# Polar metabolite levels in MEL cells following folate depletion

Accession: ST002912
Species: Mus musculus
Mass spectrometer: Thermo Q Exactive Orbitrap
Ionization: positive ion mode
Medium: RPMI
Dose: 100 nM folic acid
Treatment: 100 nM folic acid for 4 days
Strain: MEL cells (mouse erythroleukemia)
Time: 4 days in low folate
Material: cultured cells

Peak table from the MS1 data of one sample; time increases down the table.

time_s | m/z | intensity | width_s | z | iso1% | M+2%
357 | 131.053 | 1.2e5 | 23 | - | - | -
357 | 70.065 | 8.1e4 | 20 | - | - | -
357 | 200.128 | 7.5e4 | 13 | - | - | -
357 | 289.273 | 6.1e4 | 9 | - | - | -
357 | 517.420 | 5.6e4 | 13 | - | - | -
357 | 340.259 | 5.6e4 | 4 | - | - | -
358 | 126.054 | 3.2e5 | 16 | - | - | -
358 | 116.045 | 9.7e4 | 19 | - | - | -
358 | 91.743 | 8.7e4 | 6 | - | - | -
358 | 134.032 | 7.0e4 | 7 | - | - | -
358 | 136.022 | 6.6e4 | 10 | - | - | -
358 | 171.185 | 6.5e4 | 7 | - | - | -
358 | 153.051 | 5.9e4 | 9 | - | - | -
358 | 425.300 | 5.8e4 | 17 | - | - | -
359 | 162.070 | 5.6e5 | 10 | - | - | -
359 | 184.058 | 4.2e5 | 17 | - | - | -
359 | 132.107 | 2.0e5 | 11 | - | - | -
359 | 127.073 | 1.4e5 | 22 | - | - | -
359 | 143.056 | 1.1e5 | 17 | - | - | -
359 | 200.032 | 1.0e5 | 22 | - | - | -
359 | 146.053 | 1.0e5 | 14 | - | - | -
359 | 252.102 | 9.0e4 | 16 | - | - | -
359 | 150.027 | 5.9e4 | 7 | - | - | -
359 | 117.139 | 5.6e4 | 9 | - | - | -
361 | 84.044 | 5.7e5 | 24 | - | - | -
361 | 162.021 | 1.1e5 | 14 | - | - | -
362 | 132.097 | 2.4e5 | 10 | - | - | -
362 | 132.107 | 1.9e5 | 14 | - | - | -
362 | 139.113 | 1.3e5 | 10 | - | - | -
362 | 132.061 | 7.8e4 | 17 | - | - | -
362 | 180.102 | 7.1e4 | 17 | - | - | -
362 | 373.241 | 5.4e4 | 7 | - | - | -
364 | 137.046 | 4.7e5 | 23 | - | - | -
364 | 206.040 | 2.3e5 | 24 | - | - | -
364 | 291.070 | 1.0e5 | 17 | - | - | -
364 | 247.166 | 9.2e4 | 77 | - | - | -
364 | 91.743 | 8.4e4 | 16 | - | - | -
364 | 147.169 | 8.0e4 | 6 | - | - | -
364 | 269.211 | 7.8e4 | 30 | - | - | -
364 | 129.139 | 7.1e4 | 22 | - | - | -
364 | 132.142 | 7.0e4 | 19 | - | - | -
364 | 746.569 | 6.9e4 | 13 | - | - | -
364 | 383.217 | 5.8e4 | 7 | - | - | -
364 | 275.233 | 5.7e4 | 23 | - | - | -
364 | 307.044 | 5.5e4 | 16 | - | - | -
364 | 748.612 | 5.4e4 | 7 | - | - | -
365 | 162.069 | 4.2e5 | 10 | - | - | -
365 | 269.088 | 3.4e5 | 19 | 1 | 12 | -
365 | 132.098 | 2.3e5 | 6 | - | - | -
365 | 469.436 | 1.6e5 | 22 | 1 | 41 | -
365 | 139.114 | 1.3e5 | 6 | - | - | -
365 | 168.090 | 1.2e5 | 27 | - | - | -
365 | 133.099 | 1.2e5 | 24 | - | - | -
365 | 155.118 | 5.5e4 | 27 | - | - | -
365 | 808.582 | 5.4e4 | 9 | - | - | -
365 | 151.012 | 5.3e4 | 6 | - | - | -
367 | 370.233 | 2.3e5 | 20 | - | - | -
367 | 314.147 | 7.5e4 | 53 | - | - | -
367 | 227.103 | 6.7e4 | 7 | - | - | -
367 | 720.589 | 6.2e4 | 7 | - | - | -
368 | 141.123 | 8.6e4 | 19 | - | - | -
368 | 813.683 | 7.5e4 | 9 | - | - | -
368 | 371.326 | 6.7e4 | 39 | - | - | -
368 | 172.097 | 6.3e4 | 14 | - | - | -
368 | 184.133 | 5.6e4 | 9 | - | - | -
369 | 323.145 | 6.2e4 | 10 | - | - | -
369 | 260.185 | 5.4e4 | 4 | - | - | -
369 | 83.060 | 5.4e4 | 7 | - | - | -
371 | 112.087 | 1.3e5 | 4 | - | - | -
371 | 258.108 | 9.0e4 | 13 | - | - | -
371 | 126.066 | 7.7e4 | 16 | - | - | -
371 | 148.025 | 5.7e4 | 17 | - | - | -
372 | 332.163 | 6.0e4 | 27 | - | - | -
374 | 180.102 | 5.6e4 | 65 | - | - | -
374 | 719.577 | 5.5e4 | 6 | - | - | -
374 | 136.022 | 5.4e4 | 11 | - | - | -
375 | 746.568 | 5.7e4 | 6 | - | - | -
378 | 185.165 | 2.3e5 | 120 | - | - | -
380 | 156.065 | 7.7e4 | 10 | - | - | -
380 | 228.123 | 6.6e4 | 13 | - | - | -
380 | 184.133 | 5.9e4 | 6 | - | - | -
380 | 198.104 | 5.3e4 | 13 | - | - | -
381 | 207.061 | 3.1e5 | 39 | - | - | -
381 | 159.092 | 1.1e5 | 23 | - | - | -
381 | 162.998 | 9.3e4 | 76 | - | - | -
381 | 155.075 | 9.3e4 | 26 | - | - | -
381 | 151.057 | 6.6e4 | 7 | - | - | -
382 | 155.069 | 6.3e5 | 25 | - | - | -
382 | 199.107 | 4.8e5 | 20 | - | - | -
382 | 109.063 | 2.3e5 | 22 | - | - | -
382 | 243.053 | 5.8e4 | 17 | - | - | -
384 | 182.190 | 2.6e5 | 29 | - | - | -
384 | 104.053 | 2.2e5 | 22 | - | - | -
384 | 203.103 | 1.6e5 | 23 | - | - | -
384 | 215.131 | 1.1e5 | 20 | - | - | -
384 | 290.269 | 8.3e4 | 76 | - | - | -
384 | 153.051 | 7.1e4 | 68 | - | - | -
384 | 241.079 | 6.9e4 | 45 | - | - | -
384 | 813.682 | 6.9e4 | 10 | - | - | -
384 | 215.016 | 6.5e4 | 14 | - | - | -
385 | 210.061 | 4.8e5 | 35 | - | - | -
385 | 238.092 | 1.1e5 | 30 | - | - | -
385 | 193.054 | 8.8e4 | 33 | - | - | -
385 | 102.055 | 7.2e4 | 30 | - | - | -
387 | 158.068 | 6.4e5 | 22 | - | - | -
387 | 235.092 | 3.0e5 | 54 | - | - | -
387 | 148.043 | 2.3e5 | 23 | - | - | -
387 | 189.074 | 2.0e5 | 20 | - | - | -
387 | 154.056 | 1.8e5 | 23 | - | - | -
387 | 157.071 | 1.4e5 | 20 | - | - | -
387 | 140.044 | 1.3e5 | 20 | - | - | -
387 | 156.987 | 6.3e4 | 33 | - | - | -
387 | 150.053 | 6.2e4 | 6 | - | - | -
387 | 295.023 | 5.4e4 | 22 | - | - | -
388 | 264.155 | 1.6e5 | 44 | - | - | -
388 | 150.052 | 9.3e4 | 14 | - | - | -
388 | 172.067 | 8.1e4 | 19 | - | - | -
388 | 120.065 | 6.0e4 | 36 | - | - | -
390 | 426.187 | 1.2e5 | 13 | 1 | 22 | -
391 | 680.479 | 9.1e4 | 42 | - | - | -
391 | 372.131 | 9.0e4 | 19 | - | - | -
391 | 364.176 | 8.9e4 | 13 | - | - | -
391 | 353.191 | 7.5e4 | 19 | - | - | -
391 | 428.084 | 7.5e4 | 3 | - | - | -
391 | 343.097 | 6.2e4 | 13 | - | - | -
391 | 136.022 | 5.9e4 | 46 | - | - | -
391 | 201.087 | 5.5e4 | 19 | - | - | -
391 | 200.128 | 5.3e4 | 52 | - | - | -
391 | 377.162 | 2.8e5 | 13 | 1 | 15 | -
391 | 371.147 | 2.7e5 | 13 | - | - | -
392 | 190.035 | 6.1e4 | 14 | - | - | -
392 | 150.077 | 5.9e4 | 10 | - | - | -
394 | 371.128 | 6.3e5 | 20 | - | - | -
394 | 293.151 | 3.3e5 | 20 | 1 | 16 | -
394 | 248.093 | 1.8e5 | 20 | - | - | -
394 | 370.132 | 1.6e5 | 19 | - | - | -
394 | 292.155 | 1.0e5 | 17 | - | - | -
394 | 348.052 | 8.0e4 | 13 | - | - | -
394 | 467.168 | 8.2e4 | 18 | - | - | -
395 | 144.065 | 5.0e5 | 23 | - | - | -
395 | 260.053 | 4.9e5 | 20 | - | - | -
395 | 365.172 | 2.7e5 | 16 | 1 | 16 | -
395 | 126.055 | 2.4e5 | 23 | - | - | -
395 | 325.160 | 1.8e5 | 19 | 1 | 15 | -
395 | 310.197 | 1.7e5 | 18 | - | - | -
395 | 245.160 | 1.0e5 | 16 | - | - | -
395 | 471.105 | 6.9e4 | 99 | - | - | -
395 | 772.618 | 5.7e4 | 10 | - | - | -
396 | 326.070 | 1.1e5 | 20 | - | - | -
397 | 268.158 | 7.1e5 | 20 | 1 | 15 | -
397 | 138.055 | 6.1e5 | 23 | - | - | -
397 | 168.065 | 1.9e5 | 20 | - | - | -
397 | 244.092 | 1.5e5 | 19 | - | - | -
398 | 245.082 | 1.6e5 | 22 | - | - | -
398 | 230.083 | 1.2e5 | 23 | - | - | -
398 | 465.169 | 6.9e4 | 13 | - | - | -
398 | 266.159 | 6.7e4 | 30 | - | - | -
401 | 247.098 | 1.0e5 | 19 | - | - | -
401 | 250.109 | 8.7e4 | 9 | - | - | -
401 | 269.170 | 5.9e4 | 10 | - | - | -
401 | 159.076 | 5.7e4 | 16 | - | - | -
401 | 141.066 | 5.4e4 | 22 | - | - | -
401 | 373.144 | 5.4e4 | 13 | - | - | -
404 | 225.116 | 3.3e5 | 17 | - | - | -
404 | 90.091 | 1.5e5 | 28 | - | - | -
406 | 246.094 | 7.5e5 | 16 | - | - | -
406 | 116.126 | 1.2e5 | 150 | - | - | -
406 | 262.068 | 1.1e5 | 13 | - | - | -
406 | 118.123 | 1.1e5 | 22 | - | - | -
406 | 328.086 | 8.0e4 | 15 | - | - | -
410 | 178.123 | 2.4e5 | 26 | - | - | -
410 | 166.107 | 1.8e5 | 19 | - | - | -
410 | 252.053 | 6.0e4 | 24 | - | - | -
411 | 185.184 | 2.0e5 | 170 | - | - | -
411 | 240.156 | 1.2e5 | 18 | - | - | -
411 | 229.154 | 9.7e4 | 60 | - | - | -
411 | 157.170 | 8.1e4 | 48 | - | - | -
413 | 197.114 | 2.1e5 | 15 | - | - | -
414 | 190.012 | 2.4e5 | 16 | - | - | -
414 | 153.054 | 7.0e4 | 15 | - | - | -
417 | 203.139 | 1.5e5 | 18 | - | - | -
417 | 429.245 | 1.4e5 | 20 | 1 | 27 | -
417 | 252.118 | 5.3e4 | 6 | - | - | -
419 | 117.139 | 9.3e4 | 55 | - | - | -
419 | 286.661 | 8.5e4 | 12 | 2 | 42 | -
420 | 129.102 | 6.9e4 | 31 | - | - | -
420 | 186.160 | 6.2e4 | 27 | - | - | -
422 | 158.154 | 7.0e5 | 22 | 1 | 11 | 14
422 | 156.150 | 3.1e5 | 149 | - | - | -
422 | 168.077 | 1.7e5 | 21 | - | - | -
422 | 177.088 | 1.3e5 | 14 | - | - | -
422 | 234.982 | 1.2e5 | 72 | - | - | -
424 | 237.108 | 6.3e5 | 56 | 1 | 9 | -
424 | 141.139 | 5.4e5 | 268 | 1 | 9 | -
424 | 89.107 | 5.1e5 | 88 | - | - | -
424 | 264.155 | 2.8e5 | 12 | 1 | 12 | -
424 | 214.032 | 2.8e5 | 39 | - | - | -
424 | 147.168 | 2.3e5 | 23 | - | - | -
424 | 280.150 | 1.8e5 | 12 | - | - | -
424 | 257.074 | 1.7e5 | 13 | - | - | -
